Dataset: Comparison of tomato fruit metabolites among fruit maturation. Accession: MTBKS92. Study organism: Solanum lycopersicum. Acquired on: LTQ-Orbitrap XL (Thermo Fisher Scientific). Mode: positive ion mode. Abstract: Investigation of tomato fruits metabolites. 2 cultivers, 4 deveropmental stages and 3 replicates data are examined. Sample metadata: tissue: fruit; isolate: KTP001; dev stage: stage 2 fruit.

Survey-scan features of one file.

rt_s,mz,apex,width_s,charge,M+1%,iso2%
617,457.155,4.7e4,12,-,-,-
617,455.027,4.5e4,11,-,-,-
617,439.055,4.1e4,21,-,-,-
617,577.990,4.1e4,17,-,-,-
617,190.057,4.0e4,45,-,-,-
617,190.069,3.9e4,58,-,-,-
617,190.039,3.5e4,37,-,-,-
617,190.076,3.4e4,41,-,-,-
617,355.074,3.4e4,13,-,-,-
617,190.042,3.3e4,39,-,-,-
617,271.118,3.3e4,12,-,-,-
618,731.180,7.0e4,13,1,34,-
618,325.113,4.7e4,17,-,-,-
618,327.025,3.9e4,15,-,-,-
618,753.162,3.3e4,15,-,-,-
620,374.076,8.2e4,13,-,-,-
620,327.041,6.7e4,15,-,-,-
620,393.058,4.9e4,18,-,-,-
620,551.123,4.0e4,6,2,60,-
620,344.228,3.4e4,10,-,-,-
620,559.109,3.2e4,13,2,67,-
621,225.528,5.8e4,21,-,-,-
621,382.062,3.5e4,13,-,-,-
623,377.084,1.3e5,20,1,17,-
623,355.114,1.2e5,12,-,-,-
623,355.090,9.2e4,15,-,-,-
623,199.264,7.0e4,19,-,-,-
623,327.030,6.9e4,11,-,-,-
623,578.186,4.6e4,14,-,-,-
623,190.067,3.6e4,47,-,-,-
623,355.129,3.5e4,12,-,-,-
623,471.071,3.4e4,13,-,-,-
624,241.107,8.2e4,17,-,-,-
624,578.230,4.5e4,29,-,-,-
624,238.055,4.1e4,23,-,-,-
624,163.045,4.1e4,12,-,-,-
624,355.078,3.4e4,9,-,-,-
626,276.180,2.4e5,13,1,15,-
626,578.341,3.6e4,11,-,-,-
627,334.140,5.2e4,16,-,-,-
629,282.097,8.0e4,13,-,-,-
629,578.135,4.2e4,15,-,-,-
629,578.115,3.8e4,29,-,-,-
629,578.153,3.6e4,36,-,-,-
632,578.179,3.7e4,26,-,-,-
632,578.242,3.3e4,14,-,-,-
634,323.160,1.7e5,12,1,15,-
634,578.292,3.4e4,22,-,-,-
636,209.117,1.9e5,13,1,11,-
636,406.207,9.7e4,13,1,25,-
636,327.040,6.1e4,18,-,-,-
636,578.323,3.4e4,28,-,-,-
638,354.176,2.5e5,11,1,13,-
638,175.097,1.2e5,11,-,-,-
638,607.235,8.7e4,13,-,-,-
638,157.086,7.6e4,27,-,-,-
638,578.077,4.1e4,11,-,-,-
638,578.165,3.3e4,35,-,-,-
642,295.165,6.9e4,13,-,-,-
642,578.010,3.3e4,17,-,-,-
644,578.354,3.8e4,7,-,-,-
645,327.048,6.8e4,15,-,-,-
645,578.097,4.5e4,28,-,-,-
647,391.284,1.8e5,1575,-,-,-
647,199.181,7.9e4,84,-,-,-
647,318.227,4.0e4,26,-,-,-
647,577.986,3.3e4,19,-,-,-
647,577.935,3.3e4,9,-,-,-
649,374.145,1.2e5,13,1,18,-
649,129.055,3.8e4,24,-,-,-
653,578.307,3.8e4,19,-,-,-
653,197.081,3.6e4,15,-,-,-
655,120.081,3.2e4,30,-,-,-
657,210.076,6.8e4,17,-,-,-
657,457.112,5.2e4,15,-,-,-
658,464.213,1.3e5,13,-,-,-
658,327.055,5.8e4,11,-,-,-
658,428.155,5.4e4,11,1,19,-
658,235.176,4.3e4,35,-,-,-
658,578.065,4.2e4,48,-,-,-
660,389.155,7.3e4,15,-,-,-
660,199.264,6.2e4,9,-,-,-
662,445.182,1.7e5,15,1,22,-
662,578.268,5.1e4,30,-,-,-
662,290.160,4.2e4,19,-,-,-
662,276.217,3.8e4,20,-,-,-
662,578.221,3.6e4,13,-,-,-
662,578.187,3.5e4,45,-,-,-
664,232.154,4.6e4,9,-,-,-
664,277.166,4.1e4,9,-,-,-
666,199.266,6.2e4,7,-,-,-
668,235.185,3.4e4,52,-,-,-
670,225.076,2.5e5,13,1,10,-
670,404.155,9.9e4,13,-,-,-
670,207.065,8.1e4,13,-,-,-
671,357.118,9.8e4,13,-,-,-
673,160.141,2.0e5,17,2,17,-
673,177.055,1.6e5,13,-,-,-
673,129.139,5.6e4,17,-,-,-
673,327.032,4.7e4,11,-,-,-
673,578.041,3.8e4,18,3,91,-
675,353.327,2.3e5,17,1,19,-
675,207.138,2.0e5,20,-,-,-
675,225.149,1.9e5,17,1,13,-
675,203.223,1.6e5,15,1,14,-
675,151.112,1.2e5,17,1,12,-
675,404.228,6.1e4,15,-,-,-
675,432.259,6.1e4,18,-,-,-
675,597.181,5.1e4,15,-,-,-
675,374.145,5.0e4,17,-,-,-
675,578.075,4.0e4,17,-,-,-
677,578.424,4.5e4,17,-,-,-
679,327.050,3.3e4,17,-,-,-
679,187.133,3.2e4,15,-,-,-
681,578.155,3.6e4,30,-,-,-
681,578.143,3.2e4,32,-,-,-
682,400.218,1.4e5,11,1,15,-
682,193.071,7.8e4,15,-,-,-
682,327.046,7.6e4,26,-,-,-
682,394.244,6.4e4,15,-,-,-
682,274.201,5.9e4,19,-,-,-
682,178.175,5.0e4,13,2,32,-
682,578.335,4.1e4,17,-,-,-
682,161.149,3.7e4,15,-,-,-
682,578.302,3.5e4,13,-,-,-
684,191.107,4.3e4,15,-,-,-
686,389.181,1.6e5,13,1,18,-
686,169.662,5.5e4,15,-,-,-
686,434.238,5.1e4,13,1,23,-
686,411.162,4.7e4,11,-,-,-
688,209.117,1.0e5,15,-,-,-
688,578.481,3.6e4,13,-,-,-
688,578.389,3.6e4,21,-,-,-
690,327.037,5.5e4,6,-,-,-
692,464.213,9.9e4,13,1,26,-
692,199.265,6.1e4,15,-,-,-
694,684.235,1.7e5,11,1,26,-
694,474.176,1.4e5,15,1,19,-
694,307.165,4.7e4,13,-,-,-
694,408.223,4.6e4,9,-,-,-
696,225.112,3.4e4,41,-,-,-
697,232.191,1.9e5,11,1,15,-
697,404.228,1.1e5,15,1,22,-
697,246.170,4.3e4,24,-,-,-
697,423.180,3.9e4,9,-,-,-
699,207.138,1.8e5,11,-,-,-
699,293.117,5.4e4,11,-,-,-
699,369.191,5.2e4,13,-,-,-
699,123.117,4.8e4,15,-,-,-
699,191.085,4.6e4,11,-,-,-
699,578.101,4.5e4,10,-,-,-
699,321.148,3.6e4,9,-,-,-
703,290.150,4.2e4,15,-,-,-
703,578.175,4.1e4,39,-,-,-
703,578.088,3.5e4,39,-,-,-
705,577.944,3.8e4,15,-,-,-
707,276.217,6.1e4,24,-,-,-
707,356.192,4.1e4,9,-,-,-
707,177.112,3.9e4,7,-,-,-
707,359.170,3.1e4,13,-,-,-
709,127.039,2.2e5,381,-,-,-
709,197.117,4.2e4,132,-,-,-
711,327.057,5.6e4,11,-,-,-
712,905.256,7.3e4,11,1,31,-
714,440.149,5.5e4,11,-,-,-
716,596.255,1.0e5,10,-,-,-
716,487.192,8.4e4,10,1,21,-
716,388.254,5.2e4,11,-,-,-
716,237.187,4.2e4,39,-,-,-
718,325.139,6.6e4,10,-,-,-
718,404.155,4.0e4,11,-,-,-
718,340.103,3.8e4,13,-,-,-
718,578.108,3.7e4,23,-,-,-
720,225.076,5.2e4,17,-,-,-
722,327.032,4.6e4,19,-,-,-
724,578.229,4.5e4,19,-,-,-
724,578.332,4.1e4,9,-,-,-
726,177.055,4.7e4,13,-,-,-
726,327.039,4.7e4,11,-,-,-
726,357.118,3.4e4,19,-,-,-
727,252.087,1.5e5,15,-,-,-
727,274.201,6.8e4,13,-,-,-
727,339.107,5.9e4,11,-,-,-
727,320.243,4.1e4,15,-,-,-
727,578.306,3.2e4,37,-,-,-
729,206.081,6.2e4,17,-,-,-
729,199.096,4.7e4,13,-,-,-
731,540.229,2.3e5,13,1,22,-
731,361.149,1.1e5,13,1,21,-
731,181.086,3.2e4,18,-,-,-
733,327.045,5.2e4,9,-,-,-
733,387.201,3.7e4,11,-,-,-
733,578.339,3.7e4,13,-,-,-
737,291.181,3.6e4,11,-,-,-
740,773.214,2.1e5,11,1,39,8
740,211.133,6.6e4,27,-,-,-
740,327.051,5.4e4,7,-,-,-
740,202.123,4.7e4,9,-,-,-
742,264.147,1.9e5,11,2,26,-
742,229.143,1.2e5,20,1,20,-
742,536.197,1.1e5,13,1,19,-
742,205.143,8.7e4,11,-,-,-
742,408.223,7.1e4,22,-,-,-
742,384.223,6.8e4,11,-,-,-
742,578.346,4.7e4,9,-,-,-
742,578.361,3.9e4,7,-,-,-
744,336.155,1.0e5,11,2,31,-
744,578.425,4.2e4,20,-,-,-
744,596.219,4.1e4,11,-,-,-
744,413.207,3.2e4,11,-,-,-
748,484.200,4.8e4,13,-,-,-
749,712.230,2.6e5,15,1,24,-
749,199.264,7.3e4,20,-,-,-
751,464.176,5.9e4,13,-,-,-
751,436.342,4.9e4,34,-,-,-
751,578.154,4.0e4,22,-,-,-
751,578.077,3.9e4,6,-,-,-
755,201.112,8.7e4,15,-,-,-
755,542.244,3.1e4,15,-,-,-
757,363.165,5.1e4,11,-,-,-
757,327.051,4.2e4,11,-,-,-
757,170.118,4.0e4,11,-,-,-
759,525.218,7.8e4,11,1,31,-
759,327.070,6.0e4,9,-,-,-
759,411.113,5.3e4,30,-,-,-
759,675.320,4.6e4,11,-,-,-
759,547.200,3.3e4,8,-,-,-
761,503.224,7.5e4,11,1,22,-
761,188.128,5.1e4,11,-,-,-
761,486.197,4.4e4,13,-,-,-
761,237.187,3.2e4,35,-,-,-
763,577.951,4.3e4,15,-,-,-
763,285.133,4.2e4,15,-,-,-
765,295.102,4.8e4,13,-,-,-
766,199.268,6.0e4,15,-,-,-
768,172.133,5.7e4,7,-,-,-
768,327.058,4.4e4,17,-,-,-
770,540.229,4.4e4,11,-,-,-
770,578.035,3.6e4,21,-,-,-
770,235.186,3.6e4,51,-,-,-
770,235.175,3.2e4,66,-,-,-
774,147.044,2.3e5,13,1,8,-
774,578.131,3.6e4,28,-,-,-
776,578.199,3.5e4,28,-,-,-
778,172.133,6.1e4,17,-,-,-
778,282.097,5.4e4,13,-,-,-
778,327.056,5.3e4,8,-,-,-
780,199.269,6.8e4,49,-,-,-
780,327.065,5.5e4,9,-,-,-
780,578.058,4.6e4,15,-,-,-
780,369.118,3.5e4,13,-,-,-
781,207.065,6.1e4,11,-,-,-
781,207.102,4.7e4,13,-,-,-
781,578.092,3.7e4,28,-,-,-
781,444.270,3.5e4,19,-,-,-
783,452.249,5.8e4,9,1,21,-
783,578.043,4.6e4,19,-,-,-
783,357.118,4.2e4,13,-,-,-
783,578.165,3.3e4,13,-,-,-
785,199.272,5.9e4,11,-,-,-
785,327.061,4.7e4,15,-,-,-
785,177.055,3.7e4,11,-,-,-
787,290.196,6.6e4,38,-,-,-
787,264.147,5.9e4,10,2,39,-
787,412.218,5.8e4,9,-,-,-
789,693.235,6.6e4,17,1,30,-
791,327.045,5.0e4,13,-,-,-
791,337.187,3.9e4,11,-,-,-
791,578.312,3.7e4,13,-,-,-
797,578.080,3.2e4,23,-,-,-
798,492.186,1.3e5,13,1,29,-
798,368.155,3.3e4,9,-,-,-
800,578.144,3.3e4,11,-,-,-
802,432.280,5.6e4,13,1,18,-
806,420.223,2.3e5,19,1,21,-
806,465.281,3.5e4,17,-,-,-
806,419.191,3.5e4,13,-,-,-
806,437.202,3.2e4,15,-,-,-
808,321.192,1.9e5,11,1,20,-
808,240.159,1.9e5,19,1,20,-
808,578.327,4.0e4,15,-,-,-
808,312.123,3.3e4,13,-,-,-
810,232.191,9.3e4,11,-,-,-
812,259.173,3.6e4,19,-,-,-
812,578.133,3.4e4,9,-,-,-
815,197.081,3.9e4,19,-,-,-
817,327.088,5.2e4,15,-,-,-
817,163.039,3.8e4,15,-,-,-
819,147.044,5.0e4,13,-,-,-
819,627.156,3.5e4,9,-,-,-
819,578.141,3.2e4,9,-,-,-
821,339.107,8.3e4,11,1,19,-
821,578.164,3.2e4,13,-,-,-
825,327.072,5.1e4,11,-,-,-
827,578.303,3.9e4,19,-,-,-
829,199.273,5.6e4,11,-,-,-
832,353.166,3.2e4,13,-,-,-
834,327.080,5.9e4,26,-,-,-
834,387.129,4.8e4,11,-,-,-
834,207.065,3.9e4,13,-,-,-
836,333.191,6.0e4,13,-,-,-
836,315.180,5.3e4,11,-,-,-
836,288.181,3.9e4,139,-,-,-
836,473.202,3.5e4,13,-,-,-
838,135.117,1.9e5,11,1,12,-
838,374.145,1.8e5,11,1,12,-
838,153.127,1.5e5,11,-,-,-
838,225.149,9.9e4,15,1,16,-
838,107.086,8.3e4,11,-,-,-
838,492.186,6.5e4,13,1,27,-
838,474.176,6.0e4,10,1,18,-
838,350.217,3.7e4,25,-,-,-
838,304.175,3.2e4,34,-,-,-
840,387.201,1.1e5,11,1,28,-
840,199.266,7.2e4,13,-,-,-
840,207.138,5.4e4,15,-,-,-
840,578.284,3.6e4,26,-,-,-
840,578.097,3.5e4,15,-,-,-
840,578.065,3.3e4,21,-,-,-
842,578.249,4.2e4,28,-,-,-
842,578.181,3.6e4,15,-,-,-
846,615.241,5.6e4,11,-,-,-
848,243.123,1.8e5,15,1,17,-
848,225.112,9.2e4,13,-,-,-
848,207.102,6.6e4,13,-,-,-
848,199.263,6.1e4,13,-,-,-
848,499.219,3.9e4,9,-,-,-
848,578.040,3.2e4,19,-,-,-
849,556.204,7.2e4,11,-,-,-
849,335.184,4.8e4,11,2,48,-
851,177.055,2.2e5,11,1,13,-
851,430.255,1.3e5,15,1,18,-
851,199.268,7.0e4,30,-,-,-
851,327.077,4.9e4,9,-,-,-
851,577.996,4.0e4,17,-,-,-
853,235.176,7.5e4,10,-,-,-
853,235.184,5.4e4,54,-,-,-
853,582.276,3.5e4,23,-,-,-
857,473.202,5.1e4,11,-,-,-
857,189.127,5.1e4,9,-,-,-
857,455.191,3.6e4,11,-,-,-
859,682.255,1.5e5,13,1,23,-
859,490.228,4.2e4,11,-,-,-
859,700.281,4.2e4,9,-,-,-
859,577.792,3.5e4,11,-,-,-
861,327.056,4.9e4,6,-,-,-
861,577.732,4.8e4,11,-,-,-
865,629.257,1.1e5,11,1,25,-
866,327.074,5.9e4,10,-,-,-
866,577.835,3.9e4,19,-,-,-
866,643.272,3.9e4,10,-,-,-
868,237.187,4.2e4,111,-,-,-
868,577.767,3.8e4,13,-,-,-
868,577.847,3.5e4,10,-,-,-
870,476.307,4.4e4,13,-,-,-
872,479.202,6.4e4,11,1,25,-
876,327.081,6.7e4,11,-,-,-
876,199.269,6.3e4,11,-,-,-
876,578.143,4.0e4,7,-,-,-
876,578.044,3.9e4,11,-,-,-
876,578.093,3.6e4,18,-,-,-
878,327.067,5.8e4,19,-,-,-
878,578.055,3.4e4,7,-,-,-
880,578.106,4.0e4,13,-,-,-
880,578.185,3.1e4,26,-,-,-
881,578.238,3.7e4,12,-,-,-
883,273.087,1.8e5,14,1,11,-
883,245.092,6.1e4,14,-,-,-
883,199.273,5.2e4,11,-,-,-
883,286.111,5.1e4,11,-,-,-
883,304.121,4.0e4,9,-,-,-
883,308.124,3.3e4,11,-,-,-
885,327.059,4.3e4,16,-,-,-
887,578.208,4.1e4,14,-,-,-
887,578.322,3.8e4,24,-,-,-
887,338.196,3.2e4,9,-,-,-
890,163.133,1.5e5,100,-,-,-
890,177.055,1.0e5,13,-,-,-
890,503.191,3.8e4,9,-,-,-
890,700.281,3.8e4,9,-,-,-
890,578.222,3.6e4,14,-,-,-
892,225.148,1.8e5,6,-,-,-
892,369.118,9.1e4,13,-,-,-
894,303.090,8.1e4,13,-,-,-
896,361.149,2.5e5,11,1,18,-
896,455.191,2.5e5,13,1,21,-
896,199.096,2.3e5,15,1,11,-
896,378.176,1.4e5,13,1,11,-
896,163.075,7.7e4,11,-,-,-
896,249.060,7.7e4,10,-,-,-
896,296.197,4.4e4,11,-,-,-
896,123.117,4.2e4,17,-,-,-
896,495.184,4.0e4,15,-,-,-
896,145.101,3.8e4,15,-,-,-
896,343.139,3.8e4,13,-,-,-
896,527.121,3.8e4,13,-,-,-
896,256.078,3.5e4,11,-,-,-
898,437.181,9.9e4,13,1,23,-
898,181.086,8.0e4,15,-,-,-
898,419.170,6.1e4,11,-,-,-
